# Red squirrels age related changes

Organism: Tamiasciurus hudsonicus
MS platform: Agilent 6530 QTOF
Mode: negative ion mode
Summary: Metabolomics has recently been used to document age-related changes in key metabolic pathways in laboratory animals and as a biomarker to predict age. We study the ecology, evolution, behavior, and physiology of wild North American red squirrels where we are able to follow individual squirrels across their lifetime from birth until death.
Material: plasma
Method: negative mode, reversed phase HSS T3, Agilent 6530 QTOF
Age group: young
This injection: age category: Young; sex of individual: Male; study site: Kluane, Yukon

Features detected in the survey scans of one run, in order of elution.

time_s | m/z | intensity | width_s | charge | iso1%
675 | 414.168 | 3.0e3 | 7 | - | -
675 | 259.154 | 1.9e3 | 6 | 1 | 20
676 | 171.102 | 4.1e3 | 8 | - | -
676 | 263.092 | 2.2e3 | 6 | - | -
678 | 509.239 | 8.8e3 | 5 | 1 | 29
678 | 207.051 | 2.4e3 | 77 | - | -
679 | 401.164 | 6.1e3 | 11 | 1 | 24
679 | 414.174 | 2.5e3 | 3 | - | -
679 | 423.203 | 5.7e3 | 5 | 1 | 29
679 | 327.109 | 3.1e3 | 8 | - | -
679 | 201.113 | 2.0e3 | 6 | - | -
680 | 415.166 | 2.9e3 | 14 | - | -
681 | 359.172 | 9.3e3 | 6 | 1 | 21
681 | 399.071 | 3.6e3 | 15 | 1 | 19
681 | 259.814 | 2.3e3 | 5 | - | -
681 | 389.042 | 1.9e3 | 14 | - | -
682 | 160.842 | 1.1e4 | 25 | - | -
682 | 162.839 | 1.0e4 | 23 | - | -
682 | 255.822 | 7.5e3 | 15 | - | -
682 | 257.819 | 7.4e3 | 14 | - | -
682 | 195.811 | 4.0e3 | 4 | - | -
682 | 265.851 | 2.0e3 | 19 | - | -
682 | 641.192 | 1.1e4 | 5 | 1 | 34
682 | 197.808 | 4.5e3 | 4 | - | -
682 | 164.836 | 3.5e3 | 14 | - | -
682 | 393.055 | 2.8e3 | 7 | - | -
682 | 663.174 | 2.8e3 | 5 | 1 | 28
682 | 199.804 | 2.1e3 | 5 | - | -
683 | 205.839 | 4.5e3 | 24 | - | -
683 | 399.073 | 3.4e3 | 8 | - | -
683 | 265.111 | 2.5e3 | 7 | - | -
683 | 219.846 | 2.5e3 | 19 | - | -
683 | 259.816 | 2.3e3 | 15 | - | -
688 | 207.836 | 3.7e3 | 33 | - | -
689 | 529.264 | 2.3e3 | 6 | 1 | 31
690 | 425.145 | 2.2e3 | 5 | - | -
690 | 497.239 | 2.0e3 | 5 | 1 | 32
691 | 523.218 | 5.0e3 | 5 | 1 | 41
693 | 485.167 | 4.4e3 | 5 | 1 | 25
693 | 445.191 | 1.1e4 | 11 | 1 | 26
693 | 541.230 | 2.8e3 | 7 | 1 | 38
693 | 177.055 | 2.2e3 | 4 | - | -
694 | 243.124 | 1.1e4 | 5 | 1 | 16
694 | 173.118 | 2.7e3 | 5 | - | -
696 | 193.086 | 2.8e3 | 5 | - | -
696 | 336.149 | 2.8e3 | 8 | - | -
697 | 201.113 | 1.3e4 | 11 | 1 | 12
697 | 593.226 | 4.2e3 | 6 | 1 | 31
697 | 245.139 | 3.4e3 | 7 | 1 | 21
697 | 591.212 | 2.8e3 | 7 | 1 | 30
698 | 403.192 | 2.5e3 | 5 | 1 | 19
699 | 829.306 | 1.2e4 | 5 | 2 | 81
699 | 418.244 | 3.3e3 | 5 | 1 | 22
699 | 229.144 | 8.9e3 | 5 | 1 | 15
699 | 447.202 | 2.0e3 | 13 | - | -
700 | 407.207 | 2.0e3 | 6 | - | -
701 | 345.155 | 8.5e3 | 6 | 1 | 18
701 | 334.134 | 2.6e3 | 6 | - | -
701 | 147.045 | 2.5e3 | 5 | - | -
702 | 527.248 | 5.4e3 | 8 | 1 | 34
702 | 443.179 | 2.6e3 | 15 | 1 | 27
703 | 243.123 | 5.5e3 | 5 | 1 | 17
703 | 271.117 | 2.3e3 | 5 | - | -
703 | 332.190 | 3.8e3 | 5 | 1 | 30
704 | 311.103 | 2.1e3 | 4 | - | -
704 | 359.172 | 1.1e4 | 6 | 1 | 20
705 | 233.139 | 4.2e3 | 6 | 1 | 12
705 | 577.226 | 3.0e3 | 5 | 1 | 31
705 | 157.087 | 1.9e3 | 5 | - | -
705 | 233.066 | 2.2e3 | 55 | - | -
706 | 405.212 | 2.2e3 | 7 | 1 | 30
706 | 401.158 | 1.9e3 | 8 | - | -
706 | 511.252 | 6.2e3 | 5 | 1 | 31
706 | 507.224 | 3.1e3 | 5 | 1 | 36
707 | 411.160 | 2.1e3 | 6 | 1 | 26
708 | 273.170 | 3.7e3 | 5 | - | -
711 | 457.154 | 3.7e3 | 10 | 1 | 28
713 | 401.152 | 2.4e3 | 5 | 1 | 27
715 | 227.092 | 4.4e3 | 6 | 1 | 10
715 | 405.179 | 4.0e3 | 5 | 1 | 24
715 | 217.061 | 2.1e3 | 5 | - | -
715 | 345.155 | 3.9e3 | 6 | 1 | 20
715 | 229.109 | 2.5e3 | 6 | - | -
718 | 593.227 | 9.6e3 | 7 | 1 | 30
718 | 523.219 | 2.4e3 | 17 | 1 | 35
719 | 545.261 | 1.1e4 | 5 | 1 | 31
720 | 309.141 | 2.4e3 | 5 | - | -
720 | 341.154 | 2.0e3 | 4 | 1 | 24
720 | 279.068 | 3.7e3 | 7 | - | -
721 | 265.107 | 2.4e3 | 11 | - | -
723 | 293.106 | 2.3e3 | 10 | - | -
723 | 373.152 | 2.9e3 | 5 | 1 | 18
724 | 553.230 | 1.4e4 | 5 | 1 | 32
724 | 405.177 | 1.3e4 | 5 | 1 | 23
724 | 245.139 | 1.0e4 | 6 | 1 | 14
724 | 360.169 | 2.2e3 | 5 | - | -
725 | 449.202 | 3.0e3 | 6 | 1 | 24
725 | 347.150 | 4.5e3 | 5 | 1 | 23
726 | 333.156 | 3.5e3 | 5 | 1 | 25
727 | 461.185 | 8.6e3 | 6 | 1 | 23
